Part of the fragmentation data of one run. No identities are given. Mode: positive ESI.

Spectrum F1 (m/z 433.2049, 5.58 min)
246.9782	12.2
277.0116	12.2
351.1340	53.9
368.8773	12.7
369.1457	73.2
370.1406	12.9
378.6529	18.8
379.1491	20.5
387.1535	95.4
388.1523	17.8
389.1991	14.4
405.1659	100.0
406.1695	19.5
423.1786	34.9

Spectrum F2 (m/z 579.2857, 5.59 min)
347.1834	14.5
353.2661	100.0
354.2787	25.3
369.1495	15.6
381.3493	15.6
387.1598	15.6
389.8360	15.2
425.3870	15.6
454.8303	15.2
471.0553	14.5
484.1782	14.5
495.1169	24.2
513.1210	16.4
520.7812	14.1

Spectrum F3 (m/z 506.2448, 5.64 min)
245.0486	45.5
306.0973	30.6
325.8566	30.6
347.1721	36.6
365.1653	56.7
383.1577	37.3
419.1948	100.0
419.7055	39.6
420.1882	44.0
425.2220	49.2
426.1925	34.3
437.1936	72.4
463.8747	32.1
474.9788	38.8

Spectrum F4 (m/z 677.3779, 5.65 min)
307.1622	6.2
325.1691	8.6
343.1901	8.3
376.1389	3.2
398.0345	3.1
399.9572	3.2
454.7352	4.0
461.1259	3.2
503.6712	3.2
515.3254	9.5
516.3074	4.5
564.3826	3.3
674.8519	3.2
677.3771	100.0

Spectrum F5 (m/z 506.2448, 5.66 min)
329.8708	11.5
365.1524	33.9
366.1427	18.2
383.1641	24.5
401.1706	25.7
419.1819	100.0
425.2133	15.6
435.1636	17.8
437.1938	33.9
438.1926	24.3
439.1826	15.2
440.1638	15.4
441.1764	13.8
461.1771	18.2

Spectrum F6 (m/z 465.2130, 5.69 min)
272.8960	16.1
282.9852	20.0
365.1487	36.5
366.1586	24.6
376.9924	17.7
383.1612	39.2
401.1684	81.5
402.1734	20.8
419.1834	100.0
420.1864	35.0
435.1584	16.1
437.1964	46.5
440.1594	20.4
463.2874	25.0

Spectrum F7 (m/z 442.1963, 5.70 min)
282.7065	28.6
301.2209	34.1
304.1487	30.2
346.8272	31.7
351.1500	34.9
365.1512	32.5
376.0276	31.7
394.1588	65.1
396.6621	36.5
399.1581	30.2
403.1774	100.0
419.1814	64.3
437.1887	30.2
440.2573	36.5

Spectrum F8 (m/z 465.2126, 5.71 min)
308.9142	16.2
312.8481	15.9
323.8689	19.5
330.8814	15.9
345.0961	16.6
365.1519	92.8
383.1614	69.7
384.1528	18.4
401.1663	80.1
402.1687	36.5
419.1835	100.0
420.1974	21.3
422.9663	16.2
437.1875	73.6

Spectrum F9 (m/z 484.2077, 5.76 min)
311.7666	7.2
313.2838	11.8
327.3773	6.9
365.1485	50.2
368.8745	7.2
383.1624	29.7
401.1724	66.6
413.0042	9.9
419.1837	100.0
420.1903	8.1
425.1869	7.2
436.4892	8.9
437.1940	27.1
443.1951	6.9

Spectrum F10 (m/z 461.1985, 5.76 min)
252.1341	25.4
259.0024	28.3
283.0817	25.4
290.9272	27.5
330.7886	45.7
339.8113	35.5
350.9947	26.1
360.8075	32.6
366.1549	31.2
399.1594	42.0
401.1727	30.4
419.1774	100.0
438.1823	34.8
444.8257	37.0

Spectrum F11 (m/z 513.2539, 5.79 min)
227.0623	34.4
228.0663	37.4
245.0767	100.0
266.1562	46.6
293.8867	38.9
304.1008	61.8
307.1801	32.8
338.1682	41.2
347.1721	35.9
351.2141	32.8
419.1933	90.8
423.1700	59.5
432.2286	64.1
432.7206	44.3

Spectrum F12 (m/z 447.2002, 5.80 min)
365.1469	54.2
374.6606	22.1
383.1654	45.4
392.1630	21.2
401.1747	61.4
401.6794	18.6
402.1786	18.3
403.1726	11.7
410.1768	13.0
419.1821	100.0
420.1859	15.3
421.1812	16.3
437.1919	44.2
445.3128	15.6

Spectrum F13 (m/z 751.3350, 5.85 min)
278.1378	27.6
338.1799	29.1
397.8183	35.1
530.0597	28.4
545.5370	26.9
548.7877	28.4
576.2414	26.1
577.2359	47.0
577.5238	68.7
579.2552	34.3
648.5628	26.9
661.8192	26.1
731.3378	33.6
751.3367	100.0

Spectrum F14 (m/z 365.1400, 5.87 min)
218.9314	13.2
222.9774	12.1
243.8824	12.8
260.9347	12.1
262.8328	16.0
263.9812	12.1
282.8780	13.6
312.8706	13.6
325.2010	19.1
329.0172	13.6
329.9028	22.2
330.8968	12.1
351.4008	14.0
365.1450	100.0

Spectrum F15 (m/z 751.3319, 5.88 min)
213.0482	27.8
278.1165	25.0
313.2754	35.0
371.1776	23.9
523.3593	23.3
527.2599	32.2
545.2648	31.1
577.5279	48.3
578.2438	29.4
578.5281	24.4
707.3132	26.7
731.3417	23.3
749.4176	35.0
751.3400	100.0

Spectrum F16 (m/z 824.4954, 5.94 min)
315.2882	14.6
360.2419	17.2
371.1736	17.9
475.3262	17.9
568.2510	14.2
598.4792	100.0
599.4850	35.4
617.2205	13.1
672.3066	13.4
675.2685	13.4
759.3500	13.8
820.5956	13.4
821.4907	14.9
824.4921	15.3

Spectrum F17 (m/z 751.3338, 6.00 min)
285.1299	21.4
313.2831	27.7
371.1608	26.8
376.7078	18.3
511.1526	22.3
523.3627	100.0
524.3678	44.7
577.5240	61.2
578.5134	29.5
579.2752	20.1
596.6952	19.2
731.3352	18.3
749.3859	28.6
751.3298	54.4

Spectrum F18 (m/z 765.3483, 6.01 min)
245.0766	26.5
246.9682	14.1
263.0858	27.5
264.9794	14.4
282.9890	13.7
301.1017	17.9
510.1187	16.3
539.3299	32.0
551.4939	15.0
577.2376	35.1
578.2418	29.7
595.2488	16.6
651.2515	14.7
765.3535	100.0

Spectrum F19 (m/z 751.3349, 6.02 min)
213.0482	14.1
285.1403	21.1
300.9886	11.6
313.2760	45.3
403.1250	11.9
490.9627	13.8
523.3667	100.0
524.3674	35.2
577.5298	43.7
578.5319	18.3
579.1678	15.9
598.9165	13.5
627.7172	13.1
749.3730	39.5

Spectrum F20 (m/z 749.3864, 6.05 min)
285.1340	26.0
313.2691	12.3
420.9417	12.3
501.2849	11.7
511.1462	12.7
523.3624	100.0
524.3732	31.0
558.7330	11.1
577.5274	47.8
578.5171	21.5
652.3181	11.1
664.3963	12.7
707.3035	16.5
713.3943	11.4

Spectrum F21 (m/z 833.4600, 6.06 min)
184.0721	58.5
282.9889	100.0
451.1401	66.0
512.9266	66.0
538.7097	58.5
549.2656	64.1
578.2147	67.9
592.4052	62.2
608.3994	64.1
629.2034	58.5
678.3365	58.5
716.7695	73.5
739.3528	67.9
757.2786	67.9

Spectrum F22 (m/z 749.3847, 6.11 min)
418.0693	12.5
440.0925	12.5
511.1474	13.6
523.3616	100.0
524.3657	37.3
538.0588	14.4
577.5262	15.1
578.5324	29.2
593.2278	12.5
642.7389	19.6
653.7101	12.5
715.9847	15.9
731.3494	12.5
749.3914	29.2

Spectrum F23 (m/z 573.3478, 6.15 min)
220.9261	7.8
232.9381	8.4
271.9323	8.2
285.1447	7.6
357.9074	7.8
380.2298	7.6
402.1401	7.3
419.8307	7.8
420.3272	7.1
445.8212	6.9
483.7939	10.0
500.2293	6.9
562.1285	7.8
573.3462	100.0

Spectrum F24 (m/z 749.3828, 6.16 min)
211.1001	16.7
329.2369	10.6
397.8946	12.8
523.3687	100.0
524.3644	30.8
537.5858	12.8
570.2388	12.8
573.7957	11.9
577.5312	27.9
578.5311	22.4
579.9966	17.9
590.7462	15.7
608.1950	12.5
749.3804	17.6

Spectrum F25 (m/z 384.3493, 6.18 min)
229.0821	11.5
257.1080	13.3
259.0537	15.5
269.0283	16.4
273.8383	15.5
287.8638	13.7
290.0092	19.5
293.3624	11.5
306.3539	16.4
313.9201	14.2
321.3843	12.4
326.8816	11.5
339.3532	15.9
384.3525	100.0

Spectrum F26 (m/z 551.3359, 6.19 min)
221.1251	8.5
308.9142	8.8
333.3558	9.0
352.1421	8.8
374.9901	12.0
440.2129	9.6
447.1682	8.8
510.8101	9.6
524.6143	9.6
547.3848	9.0
548.4034	11.2
548.8325	19.9
549.3354	18.9
551.3383	100.0

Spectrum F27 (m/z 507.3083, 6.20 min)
365.1189	7.8
367.1436	7.3
398.1836	8.2
401.9995	7.3
406.4467	8.4
413.8051	7.5
415.1983	9.1
417.1815	11.2
433.1987	8.2
434.1971	8.4
436.2096	14.4
467.2583	7.5
482.2725	9.7
507.3096	100.0

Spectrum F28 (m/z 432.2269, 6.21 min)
161.0326	35.8
209.0569	47.8
227.0642	100.0
228.0624	47.8
232.0925	32.1
245.0730	70.9
256.8934	41.8
261.0444	30.6
263.0855	33.6
298.1090	32.1
304.1042	67.2
307.1577	30.6
321.0005	29.9
332.8511	31.3

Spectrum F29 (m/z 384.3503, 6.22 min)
250.0129	13.2
254.8846	11.1
272.8300	10.7
273.8593	17.1
276.2698	10.4
289.0764	11.4
300.1818	14.6
316.8976	10.0
323.2498	9.6
330.9046	10.4
338.1800	11.1
346.2102	11.4
382.3708	10.0
384.3489	100.0

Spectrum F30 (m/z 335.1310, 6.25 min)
222.8822	17.2
225.8613	17.7
230.0382	14.4
236.8754	13.4
254.8744	16.7
267.2329	14.8
273.1214	13.9
281.0797	15.8
281.9032	18.7
294.9231	16.7
295.1995	16.7
295.9119	16.7
306.8957	14.4
335.1352	100.0

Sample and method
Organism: Cyanobacteria
Acquired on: microTOF LC
Preparation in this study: Crude extracts and 75% and 100% MeOH fractions after C8 chromatography; analysed by LC-MS on a microTOF LC instrument.
Method: microTOF LC
Setting: freshwater
Material: culture extract
Dataset: Freshwater Cyanobacteria Crudes and Fractions University of Hawaii at Manoa
Accession: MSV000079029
